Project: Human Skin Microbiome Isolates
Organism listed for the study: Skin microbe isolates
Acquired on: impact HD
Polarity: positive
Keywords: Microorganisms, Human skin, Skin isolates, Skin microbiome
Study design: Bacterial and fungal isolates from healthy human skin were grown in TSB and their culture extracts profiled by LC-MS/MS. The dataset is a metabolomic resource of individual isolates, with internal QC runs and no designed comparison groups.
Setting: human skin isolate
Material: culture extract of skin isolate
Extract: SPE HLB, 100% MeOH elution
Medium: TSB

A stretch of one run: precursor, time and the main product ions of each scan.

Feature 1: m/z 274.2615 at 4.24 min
{"mass_to_charge": [274.2615,256.2497,88.0452,106.0588,102.0635,257.2490,230.2311,148.9897,233.1193,105.0408,245.0948,231.2398,70.0296],
 "h": [1.00,0.20,0.10,0.08,0.07,0.03,0.02,0.02,0.02,0.02,0.01,0.01,0.01]}

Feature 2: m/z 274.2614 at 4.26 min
{"mass_to_charge": [274.2623,256.2499,88.0458,230.2320,106.0570,102.0638,130.9783,134.9688,91.0252,133.0771,241.0615],
 "h": [1.00,0.20,0.13,0.07,0.06,0.06,0.05,0.04,0.04,0.04,0.03]}

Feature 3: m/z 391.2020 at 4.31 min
{"mass_to_charge": [391.2035,389.2123,130.9765,171.0414,166.9985,317.1587,70.0318],
 "h": [1.00,0.17,0.03,0.02,0.02,0.02,0.02]}

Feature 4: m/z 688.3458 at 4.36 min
{"mass_to_charge": [335.1399,211.1261,363.1359,183.1302,336.1426,268.0600,326.1986,460.1920,116.0440,364.1406,184.1329,70.0310,212.1289,229.1365],
 "h": [1.00,0.61,0.55,0.54,0.28,0.27,0.23,0.16,0.15,0.12,0.10,0.10,0.09,0.09]}

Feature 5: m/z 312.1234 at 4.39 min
{"mass_to_charge": [185.0514,167.0396,266.1152,213.0498,248.1027,186.0539,195.0357,168.0417,140.0253,181.0585,267.1197,295.0499,205.0183,148.9892],
 "h": [1.00,0.68,0.56,0.25,0.21,0.12,0.08,0.08,0.05,0.05,0.05,0.03,0.03,0.03]}

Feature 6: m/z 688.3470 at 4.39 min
{"mass_to_charge": [335.1410,183.1300,211.1274,363.1368,268.0580,336.1441,364.1409,116.0449,460.1942,184.1340,326.1978,250.0465,129.0758,269.0654],
 "h": [1.00,0.60,0.54,0.50,0.35,0.25,0.22,0.16,0.12,0.10,0.10,0.09,0.09,0.09]}

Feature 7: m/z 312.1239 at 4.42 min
{"mass_to_charge": [185.0515,167.0395,266.1147,213.0484,248.1038,186.0542,267.1175,168.0416,195.0366,214.0505,140.0257,194.0523,181.0564,312.1257],
 "h": [1.00,0.56,0.52,0.22,0.16,0.13,0.07,0.05,0.05,0.04,0.04,0.03,0.03,0.03]}

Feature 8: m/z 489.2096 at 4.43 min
{"mass_to_charge": [330.1151,185.0508,280.1312,213.0491,331.1198,358.1111,167.0402,281.1332,224.0646,195.0363,70.0308,332.1182,357.1840,487.3047],
 "h": [1.00,0.23,0.16,0.16,0.14,0.11,0.10,0.07,0.06,0.05,0.05,0.05,0.04,0.04]}

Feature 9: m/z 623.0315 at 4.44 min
{"mass_to_charge": [623.0314,540.0040,477.9851,558.0150,475.9889,393.9633,455.9832,415.9660,413.9711,331.9443,541.0053,351.9517,289.9312,457.9789],
 "h": [1.00,0.96,0.37,0.30,0.22,0.22,0.19,0.14,0.13,0.11,0.10,0.08,0.06,0.06]}

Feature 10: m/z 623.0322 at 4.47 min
{"mass_to_charge": [540.0040,623.0311,477.9845,558.0154,475.9898,393.9640,455.9821,413.9707,415.9678,331.9447,541.0065,351.9507,289.9312,457.9801],
 "h": [1.00,0.97,0.38,0.32,0.23,0.23,0.20,0.17,0.14,0.13,0.09,0.09,0.07,0.06]}

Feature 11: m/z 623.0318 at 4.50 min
{"mass_to_charge": [540.0039,623.0317,477.9857,558.0157,475.9900,393.9642,455.9830,413.9716,415.9662,331.9446,351.9514,541.0080,289.9310,457.9787],
 "h": [1.00,0.91,0.38,0.32,0.22,0.20,0.20,0.14,0.14,0.13,0.09,0.09,0.07,0.07]}

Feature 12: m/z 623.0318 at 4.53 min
{"mass_to_charge": [623.0309,540.0040,558.0151,477.9856,475.9895,393.9634,455.9818,413.9713,415.9656,331.9445,541.0074,351.9512,457.9771,289.9307],
 "h": [1.00,0.94,0.34,0.34,0.20,0.18,0.18,0.12,0.12,0.11,0.08,0.07,0.07,0.06]}

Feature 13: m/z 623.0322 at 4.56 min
{"mass_to_charge": [623.0318,540.0045,477.9849,558.0150,475.9893,393.9638,455.9833,415.9668,331.9443,413.9712,351.9512,541.0067,457.9799,289.9323],
 "h": [1.00,0.98,0.37,0.30,0.22,0.22,0.18,0.12,0.12,0.11,0.09,0.09,0.06,0.06]}

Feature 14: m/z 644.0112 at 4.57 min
{"mass_to_charge": [437.1892,644.0112,438.1928,155.0562,231.1048,263.1258,102.0268,84.0543,169.0101],
 "h": [1.00,0.21,0.20,0.09,0.07,0.06,0.06,0.05,0.05]}

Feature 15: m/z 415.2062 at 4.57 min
{"mass_to_charge": [119.0594,120.0624,135.0566,107.0580,91.0235,133.0396,117.0435,103.0257],
 "h": [1.00,0.15,0.15,0.09,0.05,0.03,0.03,0.02]}

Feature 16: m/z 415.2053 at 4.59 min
{"mass_to_charge": [119.0592,135.0562,120.0626,107.0587,117.0446,136.0594,133.0394,130.9758,205.0224],
 "h": [1.00,0.16,0.13,0.07,0.03,0.03,0.03,0.02,0.02]}

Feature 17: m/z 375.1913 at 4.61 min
{"mass_to_charge": [375.1914,358.1877,343.1635,359.1910,211.0614,344.1669,319.1267,179.0324,302.1227,360.1886,154.9936,195.0643,212.0649,345.1659],
 "h": [1.00,0.84,0.59,0.25,0.17,0.15,0.09,0.07,0.06,0.05,0.05,0.03,0.03,0.03]}

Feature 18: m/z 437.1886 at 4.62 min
{"mass_to_charge": [397.1749,437.1877,398.1793,415.1835,399.1758,435.2688,416.1904],
 "h": [1.00,0.42,0.27,0.19,0.07,0.04,0.04]}

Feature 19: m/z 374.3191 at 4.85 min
{"mass_to_charge": [255.2182,256.2217,148.9897,130.9776,374.3195,223.0327,257.2247,312.2432,343.1623,167.0025,269.9227],
 "h": [1.00,0.23,0.13,0.09,0.05,0.05,0.03,0.03,0.02,0.02,0.02]}

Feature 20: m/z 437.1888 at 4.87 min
{"mass_to_charge": [280.1304,437.1896,213.0502,185.0509,349.1604,130.9764,281.1369,171.0428,367.1764,435.2595,229.1388,308.1303],
 "h": [1.00,0.52,0.26,0.23,0.09,0.08,0.08,0.08,0.06,0.06,0.05,0.05]}

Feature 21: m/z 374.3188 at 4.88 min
{"mass_to_charge": [255.2178,130.9781,256.2223,148.9883,223.0333,166.9992,245.9222],
 "h": [1.00,0.19,0.15,0.12,0.09,0.04,0.04]}

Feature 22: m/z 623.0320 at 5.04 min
{"mass_to_charge": [623.0319,540.0040,477.9858,558.0162,475.9897,393.9633,455.9845,413.9708,415.9668,541.0075,331.9448,351.9510,289.9316,457.9776],
 "h": [1.00,0.96,0.36,0.31,0.21,0.21,0.17,0.13,0.12,0.11,0.11,0.09,0.06,0.06]}

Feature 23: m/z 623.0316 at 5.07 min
{"mass_to_charge": [540.0037,623.0310,477.9860,558.0141,393.9635,475.9895,455.9826,413.9700,415.9678,331.9434,351.9513,541.0050,289.9301,373.9573],
 "h": [1.00,1.00,0.39,0.33,0.23,0.20,0.19,0.17,0.15,0.11,0.09,0.08,0.06,0.05]}

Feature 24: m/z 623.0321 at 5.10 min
{"mass_to_charge": [540.0038,623.0319,477.9856,558.0148,475.9891,455.9818,393.9634,415.9669,331.9438,413.9701,541.0071,351.9500,289.9309,457.9807],
 "h": [1.00,0.91,0.38,0.32,0.22,0.22,0.22,0.14,0.14,0.13,0.10,0.10,0.08,0.07]}

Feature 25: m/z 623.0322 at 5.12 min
{"mass_to_charge": [540.0043,623.0317,477.9853,558.0152,475.9894,393.9641,455.9830,413.9699,415.9669,541.0081,331.9442,351.9514,457.9791,289.9308],
 "h": [1.00,0.95,0.35,0.30,0.20,0.19,0.19,0.14,0.12,0.11,0.10,0.09,0.07,0.05]}

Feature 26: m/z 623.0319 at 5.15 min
{"mass_to_charge": [540.0037,623.0315,477.9853,558.0156,393.9632,475.9900,455.9846,413.9709,415.9666,331.9436,541.0070,351.9524,289.9314,457.9792],
 "h": [1.00,0.89,0.37,0.32,0.24,0.23,0.19,0.14,0.13,0.12,0.11,0.08,0.07,0.06]}

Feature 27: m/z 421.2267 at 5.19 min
{"mass_to_charge": [421.2268,321.1328,146.9576,130.9758,148.9897,221.0397,419.1758,203.0253,112.9620,287.9439,222.0388,149.9920,223.0338,82.9482],
 "h": [1.00,0.71,0.58,0.46,0.39,0.26,0.14,0.11,0.07,0.05,0.05,0.05,0.04,0.04]}

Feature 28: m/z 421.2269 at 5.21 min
{"mass_to_charge": [421.2256,321.1321,146.9581,221.0373,130.9763,148.9886,322.1408,419.1746,167.0003,203.0246,222.0430,98.9469,141.0662,112.9646],
 "h": [1.00,0.72,0.51,0.40,0.26,0.21,0.13,0.11,0.09,0.08,0.06,0.05,0.04,0.03]}

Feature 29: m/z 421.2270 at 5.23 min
{"mass_to_charge": [421.2278,321.1335,146.9583,221.0390,130.9770,148.9900,203.0264,322.1352,419.1808,141.0663,369.1862,98.9435,120.9407,167.0032],
 "h": [1.00,0.79,0.61,0.30,0.18,0.16,0.12,0.11,0.09,0.05,0.04,0.03,0.03,0.03]}

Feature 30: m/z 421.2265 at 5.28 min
{"mass_to_charge": [130.9772,148.9888,167.0030,114.1001,223.0299,118.9754],
 "h": [1.00,0.66,0.33,0.16,0.15,0.14]}

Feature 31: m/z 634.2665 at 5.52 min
{"mass_to_charge": [311.2845,510.2811,634.2649,312.2854,368.3446,204.0135,511.2870,142.9162,512.2934,467.1956,369.3575,541.2357,331.2003,589.2676],
 "h": [1.00,0.32,0.30,0.14,0.14,0.10,0.08,0.08,0.05,0.05,0.05,0.04,0.03,0.03]}

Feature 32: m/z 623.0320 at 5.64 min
{"mass_to_charge": [540.0045,623.0317,477.9862,558.0153,393.9635,475.9902,455.9834,413.9713,415.9664,331.9440,541.0073,351.9504,457.9808,289.9315],
 "h": [1.00,0.94,0.40,0.31,0.24,0.23,0.20,0.14,0.13,0.12,0.10,0.09,0.06,0.06]}

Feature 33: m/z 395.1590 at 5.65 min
{"mass_to_charge": [395.1572],
 "h": [1.00]}

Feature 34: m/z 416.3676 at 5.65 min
{"mass_to_charge": [311.2843,132.0778,312.2900,416.3711,114.0655,133.0822,70.0326,357.3072,150.0879],
 "h": [1.00,0.77,0.19,0.17,0.10,0.05,0.04,0.04,0.03]}

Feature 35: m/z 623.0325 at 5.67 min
{"mass_to_charge": [540.0036,623.0318,477.9859,558.0150,475.9907,393.9634,455.9838,413.9704,415.9657,541.0070,331.9445,351.9504,457.9785,289.9314],
 "h": [1.00,0.94,0.36,0.32,0.22,0.20,0.17,0.14,0.14,0.11,0.11,0.07,0.07,0.07]}

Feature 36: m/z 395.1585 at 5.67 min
{"mass_to_charge": [395.1594],
 "h": [1.00]}

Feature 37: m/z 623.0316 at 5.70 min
{"mass_to_charge": [540.0039,623.0315,477.9845,558.0161,475.9901,455.9828,393.9632,413.9704,331.9438,415.9668,541.0043,351.9519,289.9319,457.9776],
 "h": [1.00,0.92,0.37,0.34,0.23,0.20,0.20,0.16,0.13,0.13,0.09,0.08,0.07,0.06]}

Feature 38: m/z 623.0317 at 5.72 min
{"mass_to_charge": [540.0038,623.0307,477.9859,558.0153,393.9642,475.9894,455.9832,413.9708,331.9439,415.9677,541.0060,351.9499,289.9309,457.9812],
 "h": [1.00,0.91,0.40,0.31,0.22,0.20,0.19,0.14,0.13,0.13,0.09,0.08,0.06,0.05]}

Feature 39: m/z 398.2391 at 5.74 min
{"mass_to_charge": [398.2384,397.1718,398.1921],
 "h": [1.00,0.16,0.05]}

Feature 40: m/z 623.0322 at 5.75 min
{"mass_to_charge": [540.0041,623.0319,477.9854,558.0160,393.9636,475.9887,455.9822,413.9709,415.9671,331.9449,541.0078,351.9525,289.9319,457.9769],
 "h": [1.00,0.91,0.39,0.37,0.24,0.23,0.17,0.14,0.13,0.13,0.09,0.09,0.09,0.06]}

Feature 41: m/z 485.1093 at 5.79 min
{"mass_to_charge": [485.1089,225.0287],
 "h": [1.00,0.04]}

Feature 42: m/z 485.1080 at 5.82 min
{"mass_to_charge": [485.1088],
 "h": [1.00]}

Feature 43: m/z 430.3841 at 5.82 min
{"mass_to_charge": [311.2838,312.2874,430.3868,84.0502,313.2888,428.3632],
 "h": [1.00,0.30,0.10,0.05,0.03,0.02]}

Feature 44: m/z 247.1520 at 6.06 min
{"mass_to_charge": [124.0609,148.0651,165.0918,98.0327,120.0547,107.0344,154.0535,83.0294,125.0644],
 "h": [1.00,0.21,0.15,0.13,0.10,0.08,0.07,0.04,0.04]}

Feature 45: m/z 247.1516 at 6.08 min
{"mass_to_charge": [124.0616,148.0625,165.0904,154.0512,107.0333,120.0553,70.0321,125.0674,172.0901,83.0294,98.0298],
 "h": [1.00,0.41,0.17,0.11,0.10,0.09,0.08,0.07,0.06,0.06,0.05]}

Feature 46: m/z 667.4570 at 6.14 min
{"mass_to_charge": [495.4364,496.4419,283.2517,311.2825,123.0908,109.0734,299.2479,497.4448,312.2863,111.0903,284.2580,81.0377,179.1593,271.2125],
 "h": [1.00,0.44,0.26,0.18,0.08,0.08,0.07,0.04,0.03,0.03,0.03,0.03,0.03,0.03]}

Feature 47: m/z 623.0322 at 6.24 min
{"mass_to_charge": [540.0043,623.0314,477.9853,558.0164,393.9636,475.9896,455.9828,415.9657,331.9449,413.9711,541.0051,351.9519,457.9787,289.9326],
 "h": [1.00,0.96,0.37,0.32,0.22,0.21,0.16,0.13,0.12,0.11,0.08,0.07,0.07,0.06]}

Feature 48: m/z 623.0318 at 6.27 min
{"mass_to_charge": [540.0040,623.0316,477.9857,558.0157,393.9636,455.9843,475.9901,415.9669,413.9704,331.9440,541.0078,351.9510,457.9780,289.9308],
 "h": [1.00,0.92,0.37,0.29,0.22,0.22,0.19,0.13,0.13,0.12,0.10,0.09,0.06,0.06]}

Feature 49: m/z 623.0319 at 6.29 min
{"mass_to_charge": [623.0320,540.0041,477.9849,558.0151,475.9895,393.9642,455.9826,415.9664,413.9717,331.9435,541.0065,351.9508,289.9310,457.9807],
 "h": [1.00,0.98,0.38,0.34,0.23,0.22,0.17,0.13,0.13,0.11,0.09,0.08,0.07,0.06]}

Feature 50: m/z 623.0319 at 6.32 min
{"mass_to_charge": [540.0035,623.0309,477.9856,558.0159,475.9908,455.9832,393.9644,413.9713,415.9665,331.9444,541.0084,351.9515,289.9310,457.9770],
 "h": [1.00,1.00,0.39,0.30,0.22,0.20,0.18,0.14,0.13,0.10,0.09,0.08,0.06,0.06]}

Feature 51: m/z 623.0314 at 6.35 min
{"mass_to_charge": [623.0312,540.0031,477.9848,558.0145,393.9646,475.9900,455.9825,413.9716,415.9677,331.9455,541.0068,351.9510,457.9793,289.9310],
 "h": [1.00,0.98,0.39,0.31,0.21,0.21,0.20,0.12,0.12,0.11,0.09,0.07,0.07,0.06]}

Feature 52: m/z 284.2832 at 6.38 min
{"mass_to_charge": [284.2825,102.0637,88.0450,242.2332,116.0790,83.0534,74.0275,158.1292],
 "h": [1.00,0.13,0.07,0.04,0.04,0.04,0.03,0.02]}

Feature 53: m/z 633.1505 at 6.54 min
{"mass_to_charge": [633.1500,357.0592,301.0496,299.0555,223.0472,359.0180,631.4730,355.0607,224.0463,356.0635,300.0479,361.0192,631.4127,225.0461],
 "h": [1.00,0.05,0.03,0.02,0.02,0.02,0.02,0.02,0.02,0.02,0.02,0.02,0.01,0.01]}

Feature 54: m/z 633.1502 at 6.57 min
{"mass_to_charge": [633.1499,357.0585,223.0478,355.0626,284.9955,225.0276,356.0590,301.0529,299.0514,225.0476,300.0509,361.0196,358.0664,286.0014],
 "h": [1.00,0.06,0.04,0.03,0.02,0.02,0.02,0.02,0.02,0.02,0.02,0.02,0.01,0.01]}

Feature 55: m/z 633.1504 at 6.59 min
{"mass_to_charge": [633.1498,357.0587,223.0479,355.0619,356.0606,300.0521,286.9948,299.0522,225.0265,301.0446,285.0004,358.0555,225.0489,361.0232],
 "h": [1.00,0.05,0.03,0.03,0.02,0.02,0.02,0.02,0.02,0.02,0.02,0.01,0.01,0.01]}

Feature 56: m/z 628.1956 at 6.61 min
{"mass_to_charge": [355.0605,299.0511,284.9977,223.0473,356.0603,359.0202,225.0282,266.9884,357.0557,625.0411,371.0934,300.0492,285.9975,372.0964],
 "h": [1.00,0.54,0.46,0.45,0.42,0.41,0.27,0.23,0.22,0.21,0.20,0.16,0.15,0.14]}

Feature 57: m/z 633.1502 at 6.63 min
{"mass_to_charge": [633.1501,301.0511,357.0583,356.0577,285.0007,631.4850,373.0869,286.0112,510.4537,305.1451],
 "h": [1.00,0.07,0.07,0.06,0.06,0.06,0.04,0.04,0.04,0.04]}

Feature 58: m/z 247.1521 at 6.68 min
{"mass_to_charge": [124.0610,148.0632,120.0559,165.0921,154.0517,107.0311,189.0901,149.0669,125.0673,103.0249],
 "h": [1.00,0.27,0.14,0.11,0.08,0.06,0.04,0.03,0.03,0.02]}

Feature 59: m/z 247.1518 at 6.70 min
{"mass_to_charge": [124.0617,148.0632,120.0531,154.0503,165.0925,83.0290,107.0323,125.0630,189.0948,149.0708],
 "h": [1.00,0.32,0.11,0.08,0.07,0.06,0.05,0.05,0.04,0.02]}

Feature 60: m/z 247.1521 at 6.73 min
{"mass_to_charge": [124.0611,148.0639,120.0537,125.0642,165.0925,107.0334,83.0292,189.0934,154.0502],
 "h": [1.00,0.19,0.10,0.06,0.06,0.05,0.04,0.04,0.03]}

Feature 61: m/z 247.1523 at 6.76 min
{"mass_to_charge": [124.0613,148.0633,125.0629,120.0547,107.0329,165.0916,154.0523,98.0316,83.0287,172.0909,149.0668],
 "h": [1.00,0.27,0.11,0.09,0.08,0.06,0.06,0.04,0.04,0.03,0.02]}

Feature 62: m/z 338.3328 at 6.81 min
{"mass_to_charge": [97.0724,135.0918,83.0545,121.0750,114.0637,338.3334,149.1098,95.0564,107.0581,97.0355,100.0460,93.0400,69.0365,109.0742],
 "h": [1.00,0.92,0.80,0.68,0.64,0.64,0.63,0.61,0.59,0.54,0.50,0.48,0.46,0.43]}

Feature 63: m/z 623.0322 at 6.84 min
{"mass_to_charge": [623.0317,540.0037,477.9851,558.0156,393.9626,475.9891,455.9825,415.9670,413.9709,331.9432,541.0070,351.9513,457.9775,289.9322],
 "h": [1.00,0.91,0.34,0.29,0.19,0.19,0.16,0.12,0.11,0.10,0.09,0.06,0.05,0.05]}

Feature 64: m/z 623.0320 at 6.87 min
{"mass_to_charge": [623.0315,540.0041,477.9854,558.0144,393.9632,455.9824,475.9896,413.9710,415.9670,331.9448,541.0046,351.9517,289.9315,457.9778],
 "h": [1.00,0.98,0.39,0.30,0.22,0.18,0.18,0.11,0.11,0.10,0.09,0.08,0.05,0.05]}

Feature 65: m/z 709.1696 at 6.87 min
{"mass_to_charge": [707.1711,709.1707,537.4857,198.9567,194.9855],
 "h": [1.00,0.45,0.04,0.03,0.02]}

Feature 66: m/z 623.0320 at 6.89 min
{"mass_to_charge": [623.0322,540.0040,477.9850,558.0150,475.9910,393.9634,455.9831,413.9702,415.9661,331.9444,541.0066,351.9514,289.9323,457.9781],
 "h": [1.00,0.99,0.38,0.27,0.19,0.17,0.17,0.13,0.12,0.11,0.08,0.06,0.06,0.05]}

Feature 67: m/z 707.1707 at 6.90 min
{"mass_to_charge": [707.1705,194.9843,357.0609,510.4566,704.4525,355.0614,195.9880,537.4842,356.0624,509.4542,223.0469,361.0212,299.0490,225.0432],
 "h": [1.00,0.45,0.07,0.06,0.05,0.04,0.04,0.04,0.04,0.04,0.03,0.03,0.03,0.02]}

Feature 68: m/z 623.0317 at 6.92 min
{"mass_to_charge": [540.0045,623.0322,477.9858,558.0160,475.9897,393.9644,455.9831,331.9440,413.9699,415.9671,541.0074,351.9523,289.9309,457.9793],
 "h": [1.00,0.97,0.38,0.33,0.24,0.23,0.19,0.14,0.13,0.13,0.09,0.08,0.06,0.05]}

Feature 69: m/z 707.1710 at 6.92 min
{"mass_to_charge": [707.1700,194.9844,357.0589,510.4564,355.0611,195.9870,356.0615,704.4609,299.0531,509.4555,359.0217,537.4838,361.0182,225.0281],
 "h": [1.00,0.37,0.06,0.05,0.04,0.04,0.04,0.03,0.03,0.03,0.03,0.02,0.02,0.02]}

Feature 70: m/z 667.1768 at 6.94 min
{"mass_to_charge": [283.2529,311.2848,359.0200,495.4381,360.0211,239.0818,225.0272,496.4436,355.0619,341.0031,429.0790,495.2613,361.0179,312.2900],
 "h": [1.00,0.98,0.59,0.59,0.31,0.24,0.20,0.19,0.18,0.18,0.17,0.17,0.16,0.16]}

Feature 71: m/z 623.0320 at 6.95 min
{"mass_to_charge": [623.0318,540.0048,477.9855,558.0147,393.9646,475.9901,455.9839,413.9706,415.9656,331.9445,351.9515,541.0070,457.9796,289.9314],
 "h": [1.00,0.99,0.38,0.35,0.23,0.21,0.19,0.15,0.14,0.14,0.09,0.09,0.06,0.06]}

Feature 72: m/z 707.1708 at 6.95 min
{"mass_to_charge": [707.1704,194.9844,510.4569,509.4561,195.9875,704.4597,357.0594,356.0615,223.0478,225.0426,355.0605,196.9883,537.4861,703.4537],
 "h": [1.00,0.86,0.13,0.10,0.07,0.06,0.06,0.06,0.04,0.04,0.04,0.04,0.03,0.03]}

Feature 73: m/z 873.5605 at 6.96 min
{"mass_to_charge": [873.5590,194.9841,703.4531,509.4550,704.4609,725.4351,705.4580,198.9538,531.4336,510.4556,726.4426,97.0716,711.4276],
 "h": [1.00,0.15,0.08,0.03,0.03,0.03,0.02,0.01,0.01,0.01,0.01,0.01,0.01]}

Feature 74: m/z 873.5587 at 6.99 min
{"mass_to_charge": [873.5594,194.9843,703.4570,509.4588,725.4345,704.4512,510.4511,726.4402,705.4554],
 "h": [1.00,0.16,0.05,0.05,0.05,0.02,0.02,0.01,0.01]}

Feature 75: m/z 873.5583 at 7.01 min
{"mass_to_charge": [873.5605,194.9841,703.4551,725.4366,510.4680,704.4512,509.4669,531.4327,739.4584,198.9587,726.4504,195.9910,871.5917],
 "h": [1.00,0.22,0.09,0.06,0.04,0.04,0.03,0.02,0.02,0.02,0.01,0.01,0.01]}

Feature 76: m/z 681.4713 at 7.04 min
{"mass_to_charge": [509.4536,510.4572,211.1874,95.0563,299.2474,285.2328,511.4605,137.1082,109.0741,125.1070,311.2839,111.0892,81.0379,123.0914],
 "h": [1.00,0.43,0.08,0.06,0.06,0.06,0.06,0.06,0.05,0.04,0.03,0.03,0.03,0.03]}

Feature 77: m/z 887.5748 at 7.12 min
{"mass_to_charge": [887.5750,194.9852,725.4412,509.4588,717.4701,145.0259,111.0884],
 "h": [1.00,0.01,0.01,0.01,0.01,0.01,0.01]}

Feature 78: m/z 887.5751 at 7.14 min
{"mass_to_charge": [887.5751,725.4418,194.9834,198.9550,509.4548,151.1285,370.2603],
 "h": [1.00,0.02,0.01,0.01,0.01,0.01,0.01]}

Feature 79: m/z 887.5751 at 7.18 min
{"mass_to_charge": [887.5750,194.9872,725.4373,198.9596,509.4597,523.4659,510.4579],
 "h": [1.00,0.03,0.03,0.01,0.01,0.01,0.01]}

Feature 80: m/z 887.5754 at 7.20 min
{"mass_to_charge": [887.5738,725.4341,509.4487,717.4730,194.9858,198.9541,369.2563,645.3525,885.5398,388.2708],
 "h": [1.00,0.04,0.02,0.02,0.02,0.01,0.01,0.01,0.01,0.01]}

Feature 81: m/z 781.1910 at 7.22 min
{"mass_to_charge": [781.1906,355.0625,357.0599,223.0465,356.0624,299.0516,359.0233,725.4380,301.0466,198.9561,431.0789,167.0335,358.0569,523.4675],
 "h": [1.00,0.12,0.12,0.08,0.08,0.07,0.06,0.06,0.05,0.04,0.04,0.04,0.04,0.03]}

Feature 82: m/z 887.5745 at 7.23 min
{"mass_to_charge": [887.5761,725.4414,194.9848,198.9568,509.4577,717.4708,524.4759],
 "h": [1.00,0.13,0.05,0.04,0.04,0.04,0.02]}

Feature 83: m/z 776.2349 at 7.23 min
{"mass_to_charge": [355.0611,299.0508,359.0185,356.0619,371.0923,429.0819,223.0476,284.9994,357.0606,360.0237,281.0397,300.0500,341.0065,297.0686],
 "h": [1.00,0.39,0.37,0.36,0.29,0.27,0.25,0.23,0.20,0.13,0.11,0.11,0.11,0.11]}

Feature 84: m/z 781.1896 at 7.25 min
{"mass_to_charge": [781.1911,355.0616,356.0617,357.0583,299.0518,301.0481,361.0153,223.0467,359.0187,431.0792,373.0925,284.9983,300.0542,360.0186],
 "h": [1.00,0.13,0.10,0.10,0.07,0.06,0.05,0.05,0.04,0.04,0.04,0.03,0.03,0.03]}

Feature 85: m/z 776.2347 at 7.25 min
{"mass_to_charge": [355.0607,299.0499,359.0204,356.0629,223.0481,371.0921,429.0807,284.9978,357.0624,281.0391,361.0172,300.0514,341.0102,225.0267],
 "h": [1.00,0.51,0.48,0.36,0.32,0.31,0.26,0.24,0.22,0.18,0.12,0.12,0.11,0.11]}

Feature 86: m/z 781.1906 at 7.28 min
{"mass_to_charge": [781.1909,355.0623,357.0594,356.0627,299.0497,223.0480,301.0487,359.0178,300.0509,373.0909,361.0185,358.0583,725.4340,360.0199],
 "h": [1.00,0.16,0.14,0.11,0.10,0.07,0.06,0.05,0.05,0.05,0.04,0.04,0.04,0.04]}

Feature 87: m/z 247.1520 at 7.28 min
{"mass_to_charge": [124.0612,148.0637,165.0915,107.0320,125.0627,83.0292,154.0510,189.0947,98.0303],
 "h": [1.00,0.37,0.12,0.06,0.03,0.03,0.02,0.02,0.02]}

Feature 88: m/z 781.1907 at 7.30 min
{"mass_to_charge": [781.1882,357.0593,355.0593,356.0623,299.0504,725.4361,361.0150,284.9977,360.0182,300.0506,223.0457,359.0225,372.0917,373.0890],
 "h": [1.00,0.17,0.14,0.14,0.09,0.07,0.07,0.07,0.07,0.06,0.06,0.06,0.05,0.05]}

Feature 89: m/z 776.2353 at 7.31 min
{"mass_to_charge": [355.0616,223.0472,359.0206,299.0516,371.0926,356.0614,285.0002,357.0558,360.0190,429.0835,372.0917,225.0274,281.0369,341.0060],
 "h": [1.00,0.45,0.44,0.40,0.38,0.38,0.30,0.22,0.19,0.18,0.15,0.14,0.14,0.14]}

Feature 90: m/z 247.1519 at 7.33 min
{"mass_to_charge": [124.0616,148.0641,165.0919,125.0650,120.0543,107.0321,154.0492,83.0292,149.0679,98.0306],
 "h": [1.00,0.25,0.13,0.07,0.05,0.04,0.04,0.04,0.03,0.02]}

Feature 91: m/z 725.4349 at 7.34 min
{"mass_to_charge": [685.4363,686.4406,725.4352,198.9558,687.4459,495.2627,607.3920,551.3268,194.9839,608.3978,216.9667,552.3309,663.4535],
 "h": [1.00,0.52,0.25,0.24,0.08,0.07,0.07,0.07,0.05,0.04,0.03,0.03,0.02]}
